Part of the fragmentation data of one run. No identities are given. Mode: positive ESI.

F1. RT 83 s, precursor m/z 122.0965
106.0741 : 121; 105.0705 : 999; 105.0435 : 75; 104.0575 : 119; 103.0549 : 342; 95.0509 : 53; 91.0577 : 50; 81.0345 : 47; 80.0585 : 41; 79.0540 : 214; 78.0481 : 29; 77.0382 : 270

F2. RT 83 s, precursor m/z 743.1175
624.0364 : 92; 623.0378 : 228; 622.0287 : 999; 615.1511 : 64; 540.0097 : 66; 537.5090 : 67; 508.3755 : 69; 503.9655 : 63; 349.0730 : 97; 174.8781 : 70; 166.0553 : 63; 122.0985 : 155; 106.0741 : 76; 105.0686 : 202

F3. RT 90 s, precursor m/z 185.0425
136.9678 : 157; 136.9347 : 145; 131.9759 : 197; 130.9669 : 255; 126.9664 : 225; 118.9415 : 330; 116.9753 : 277; 115.9778 : 250; 114.9618 : 212; 113.9640 : 462; 100.9317 : 260; 97.9689 : 999; 90.9477 : 215; 84.9612 : 352

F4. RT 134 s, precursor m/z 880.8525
880.8545 : 999; 789.3144 : 235; 788.8172 : 180; 788.6755 : 170; 788.3318 : 359; 787.8350 : 799; 724.3107 : 205; 660.2949 : 238; 659.3353 : 205; 659.2785 : 245; 617.5369 : 218; 286.1412 : 205; 258.1068 : 200; 152.0588 : 182

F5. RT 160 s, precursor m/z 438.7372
326.2088 : 201; 324.2261 : 239; 231.1691 : 169; 229.1576 : 169; 212.1481 : 128; 211.1450 : 999; 205.0993 : 143; 188.0734 : 303; 183.1502 : 827; 159.0934 : 121; 146.0594 : 429; 120.0827 : 157; 116.0687 : 142; 86.0966 : 201

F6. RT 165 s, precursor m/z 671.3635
671.3609 : 399; 642.3423 : 275; 634.3342 : 587; 622.3586 : 629; 621.3488 : 999; 573.8109 : 277; 521.7618 : 350; 439.7228 : 275; 311.1804 : 401; 300.1913 : 865; 227.1004 : 658; 218.1378 : 287; 201.1244 : 823; 129.1024 : 327

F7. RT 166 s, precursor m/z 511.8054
499.2593 : 151; 451.2690 : 161; 406.2342 : 189; 405.7328 : 225; 403.2179 : 150; 263.1331 : 146; 261.1246 : 249; 239.1394 : 183; 235.1458 : 280; 234.1367 : 161; 233.1281 : 801; 185.1654 : 999; 112.0857 : 142; 86.0957 : 627

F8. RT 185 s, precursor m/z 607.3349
582.2971 : 142; 497.2647 : 135; 492.2591 : 140; 454.6740 : 165; 365.2103 : 196; 337.2275 : 151; 331.2060 : 235; 311.0201 : 147; 231.1220 : 180; 230.1142 : 999; 217.1342 : 180; 199.1077 : 147; 185.1628 : 248; 120.0760 : 129

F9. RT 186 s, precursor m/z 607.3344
594.3230 : 126; 562.2562 : 116; 512.0444 : 132; 365.2177 : 142; 360.1995 : 171; 337.2166 : 128; 331.0135 : 116; 253.1422 : 179; 242.1076 : 114; 230.1140 : 999; 217.1366 : 203; 137.0758 : 118; 136.0753 : 264; 120.0823 : 167

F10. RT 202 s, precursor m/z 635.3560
635.3577 : 117; 505.2771 : 86; 422.1751 : 113; 421.1771 : 111; 292.1330 : 351; 275.1016 : 120; 264.1424 : 81; 231.1698 : 126; 211.1432 : 103; 182.1006 : 86; 181.0987 : 475; 137.0791 : 114; 136.0759 : 999; 86.0987 : 144

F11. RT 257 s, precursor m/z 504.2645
504.2618 : 999; 502.3184 : 99; 486.2480 : 248; 450.2218 : 64; 439.2339 : 59; 316.8207 : 74; 305.0808 : 61; 289.3352 : 62; 286.0914 : 59; 283.0258 : 64; 278.8365 : 55; 232.0112 : 64; 168.9513 : 55; 149.1350 : 55

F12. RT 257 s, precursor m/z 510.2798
510.2805 : 999; 508.2556 : 83; 475.2678 : 107; 474.2650 : 120; 470.9893 : 72; 456.2433 : 74; 398.9781 : 82; 356.9608 : 83; 298.1171 : 92; 247.1044 : 68; 206.9144 : 77; 187.0307 : 85; 164.9182 : 64; 116.0738 : 77

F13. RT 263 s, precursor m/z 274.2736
256.2604 : 999; 236.9376 : 666; 232.9241 : 666; 215.9264 : 650; 207.9465 : 745; 197.0461 : 650; 187.0273 : 650; 184.0622 : 825; 152.9626 : 761; 139.0175 : 698; 134.9263 : 872; 106.0862 : 825; 102.0913 : 714; 99.9896 : 729

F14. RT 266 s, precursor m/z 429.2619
429.2586 : 999; 372.9052 : 149; 370.8867 : 100; 362.9957 : 108; 313.2128 : 92; 309.2514 : 100; 290.9459 : 92; 269.1088 : 103; 230.8833 : 90; 192.9557 : 92; 190.9285 : 110; 166.9429 : 95; 135.1156 : 123; 105.0678 : 126

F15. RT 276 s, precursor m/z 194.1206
192.0582 : 61; 170.9162 : 97; 160.9915 : 62; 156.9924 : 39; 149.1116 : 34; 144.9265 : 46; 136.0466 : 163; 135.0435 : 999; 130.9995 : 32; 109.1008 : 50; 107.0889 : 49; 107.0492 : 218; 105.0637 : 56; 84.9552 : 58

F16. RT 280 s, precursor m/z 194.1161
152.9311 : 116; 136.0489 : 132; 135.0442 : 999; 131.9516 : 75; 108.9136 : 45; 107.0491 : 677; 90.9011 : 90; 88.1093 : 100; 87.0789 : 53

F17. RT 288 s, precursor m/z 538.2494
538.2484 : 999; 521.2259 : 108; 520.2365 : 279; 520.1888 : 79; 406.8381 : 81; 396.3613 : 107; 377.0371 : 97; 345.2026 : 71; 309.8745 : 66; 296.9841 : 69; 280.1429 : 68; 262.9337 : 74; 166.0589 : 74; 125.0185 : 69

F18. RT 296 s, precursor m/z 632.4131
484.2695 : 30; 483.2616 : 53; 466.2529 : 102; 465.2517 : 207; 449.2993 : 40; 447.2403 : 96; 432.2795 : 50; 431.2753 : 197; 401.2583 : 41; 373.2751 : 131; 357.2705 : 69; 356.2677 : 187; 355.2638 : 999; 337.2523 : 42

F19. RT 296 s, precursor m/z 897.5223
862.5352 : 31; 645.3297 : 30; 643.8734 : 34; 492.2403 : 68; 491.2321 : 331; 490.2362 : 203; 489.2360 : 999; 455.2621 : 32; 454.2661 : 59; 453.2585 : 130; 432.2783 : 71; 431.2779 : 116; 373.2826 : 40; 80.9466 : 53

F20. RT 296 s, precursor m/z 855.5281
855.5271 : 999; 812.0413 : 72; 809.4121 : 74; 483.2555 : 164; 466.2596 : 152; 465.2521 : 496; 453.2537 : 82; 449.2483 : 96; 448.2566 : 106; 447.2480 : 538; 445.2105 : 76; 432.2836 : 79; 356.2657 : 73; 250.1555 : 81

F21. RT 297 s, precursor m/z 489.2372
483.2621 : 143; 465.2529 : 976; 456.2430 : 195; 454.2627 : 178; 453.2619 : 715; 447.2413 : 715; 433.2495 : 143; 431.2788 : 999; 429.2285 : 313; 411.2228 : 381; 356.2669 : 153; 355.2579 : 145; 82.9457 : 232; 80.9487 : 674

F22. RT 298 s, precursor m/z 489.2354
465.2511 : 524; 453.2613 : 999; 447.2405 : 745; 433.2425 : 204; 432.2770 : 126; 431.2786 : 453; 429.2298 : 349; 411.2186 : 114; 402.2116 : 88; 317.0927 : 81; 305.1224 : 80; 184.0708 : 86; 82.9436 : 177; 80.9482 : 707

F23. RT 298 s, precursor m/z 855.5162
746.3048 : 267; 622.6913 : 230; 614.7659 : 235; 465.2508 : 999; 448.2506 : 701; 447.2486 : 552; 439.1470 : 335; 414.3015 : 669; 241.0413 : 235; 237.8633 : 217; 169.1336 : 267; 137.0812 : 217; 120.0786 : 249; 101.0688 : 226

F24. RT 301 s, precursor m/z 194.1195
194.1181 : 272; 186.9389 : 41; 156.9141 : 56; 151.9397 : 62; 148.1178 : 36; 135.0436 : 999; 109.0531 : 53; 108.9431 : 45; 107.0495 : 751; 105.0612 : 62; 102.9510 : 59; 96.9429 : 73; 86.0589 : 70; 85.9448 : 49

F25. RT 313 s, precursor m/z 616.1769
616.1718 : 934; 581.2323 : 486; 558.0325 : 514; 557.1588 : 840; 547.2234 : 514; 540.0035 : 999; 434.9683 : 541; 393.9698 : 850; 351.9374 : 476; 336.9518 : 532; 333.9552 : 448; 330.8707 : 579; 215.9987 : 495; 90.9760 : 523

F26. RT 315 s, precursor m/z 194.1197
170.9150 : 83; 169.0773 : 54; 167.9431 : 119; 152.9476 : 101; 151.0643 : 389; 139.0760 : 93; 136.0450 : 283; 135.0434 : 999; 134.0338 : 104; 131.9502 : 73; 118.9443 : 109; 108.0492 : 88; 107.0504 : 810

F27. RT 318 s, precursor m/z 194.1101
167.0339 : 49; 162.0820 : 38; 151.0639 : 56; 144.9597 : 92; 141.0223 : 62; 136.0491 : 45; 135.0456 : 999; 132.9791 : 49; 118.9453 : 35; 117.0308 : 53; 114.9206 : 79; 107.0511 : 281; 102.9487 : 57; 84.9609 : 51

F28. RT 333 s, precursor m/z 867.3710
489.2361 : 21; 455.1669 : 156; 455.1116 : 20; 454.1701 : 297; 453.1653 : 999; 315.0899 : 22; 226.9528 : 20; 152.8940 : 22; 90.9775 : 32

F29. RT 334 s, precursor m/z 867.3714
734.0084 : 21; 672.1147 : 21; 522.9330 : 27; 456.1739 : 28; 455.1712 : 118; 454.1703 : 396; 453.1686 : 999; 437.1988 : 37; 334.9597 : 22; 251.0998 : 23

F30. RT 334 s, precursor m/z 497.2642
454.1576 : 71; 439.2292 : 99; 438.1920 : 242; 437.1955 : 999; 430.2324 : 68; 422.7886 : 63; 358.8880 : 70; 259.9718 : 65; 257.0714 : 83; 185.0152 : 67; 143.0087 : 84; 124.9919 : 169; 90.9757 : 75; 83.0619 : 520

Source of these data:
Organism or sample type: Fusobacterium nucleatum
Mass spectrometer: maXis
Sample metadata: time: 72 h anaerobic incubation; medium: fecal culture medium with bile salts; strain: Fusobacterium nucleatum CTI_06; extract: methanol; material: bacterial culture; method: polar C18 reverse phase, positive ESI, maXis Q-ToF
Title: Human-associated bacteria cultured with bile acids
